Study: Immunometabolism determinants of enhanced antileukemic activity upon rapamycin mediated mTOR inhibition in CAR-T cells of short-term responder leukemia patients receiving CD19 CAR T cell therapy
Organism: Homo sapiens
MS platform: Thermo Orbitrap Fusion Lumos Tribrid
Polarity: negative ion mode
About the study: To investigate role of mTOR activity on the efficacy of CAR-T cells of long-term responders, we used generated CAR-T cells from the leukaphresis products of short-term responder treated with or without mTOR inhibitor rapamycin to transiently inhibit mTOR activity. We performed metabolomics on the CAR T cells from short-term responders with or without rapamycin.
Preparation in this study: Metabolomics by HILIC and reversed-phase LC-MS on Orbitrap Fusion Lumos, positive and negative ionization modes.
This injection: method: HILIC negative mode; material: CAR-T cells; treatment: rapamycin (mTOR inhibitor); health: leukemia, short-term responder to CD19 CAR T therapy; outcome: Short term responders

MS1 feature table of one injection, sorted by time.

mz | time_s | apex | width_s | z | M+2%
79.9574 | 327 | 4.0e5 | 157 | - | -
298.0471 | 327 | 5.0e4 | 133 | - | -
124.0882 | 328 | 1.5e5 | 47 | - | -
326.1107 | 328 | 1.2e5 | 16 | - | -
122.0788 | 328 | 1.0e5 | 19 | - | -
291.0384 | 328 | 5.4e4 | 41 | - | -
121.0778 | 328 | 3.5e5 | 5 | - | -
154.0986 | 328 | 1.4e5 | 306 | - | -
313.1274 | 328 | 8.9e4 | 39 | - | -
123.9751 | 328 | 6.2e4 | 90 | - | -
114.9206 | 328 | 4.3e4 | 13 | - | -
288.0292 | 329 | 4.2e4 | 10 | - | -
134.0472 | 330 | 3.1e5 | 24 | - | -
351.0646 | 330 | 1.6e5 | 34 | - | -
116.9342 | 330 | 8.3e4 | 9 | - | -
112.9898 | 332 | 9.3e4 | 16 | - | -
290.0369 | 332 | 4.0e5 | 41 | - | -
287.9794 | 333 | 2.4e5 | 41 | - | -
780.5903 | 335 | 5.0e4 | 31 | - | -
752.5585 | 335 | 1.8e5 | 43 | 1 | -
122.0922 | 336 | 5.0e4 | 23 | - | -
135.0360 | 338 | 7.9e4 | 13 | - | -
720.4985 | 338 | 5.0e4 | 19 | 1 | -
217.0342 | 338 | 5.0e4 | 15 | - | -
258.1225 | 338 | 4.5e4 | 9 | - | -
124.9715 | 339 | 3.2e5 | 130 | - | -
116.9341 | 340 | 7.5e4 | 16 | - | -
136.0283 | 340 | 1.5e5 | 13 | - | -
200.0023 | 340 | 1.1e5 | 30 | - | -
92.0254 | 341 | 3.0e5 | 13 | - | -
792.5549 | 343 | 9.7e4 | 8 | 1 | -
122.9820 | 343 | 5.8e4 | 3 | - | -
126.0196 | 343 | 4.4e4 | 61 | - | -
122.9789 | 343 | 7.9e4 | 10 | - | -
114.9206 | 343 | 4.2e4 | 8 | - | -
140.9863 | 345 | 3.1e5 | 32 | - | -
791.5433 | 346 | 9.2e4 | 10 | - | -
726.5442 | 346 | 1.2e5 | 20 | - | -
293.1953 | 346 | 4.5e4 | 162 | - | -
227.0150 | 346 | 4.1e4 | 44 | - | -
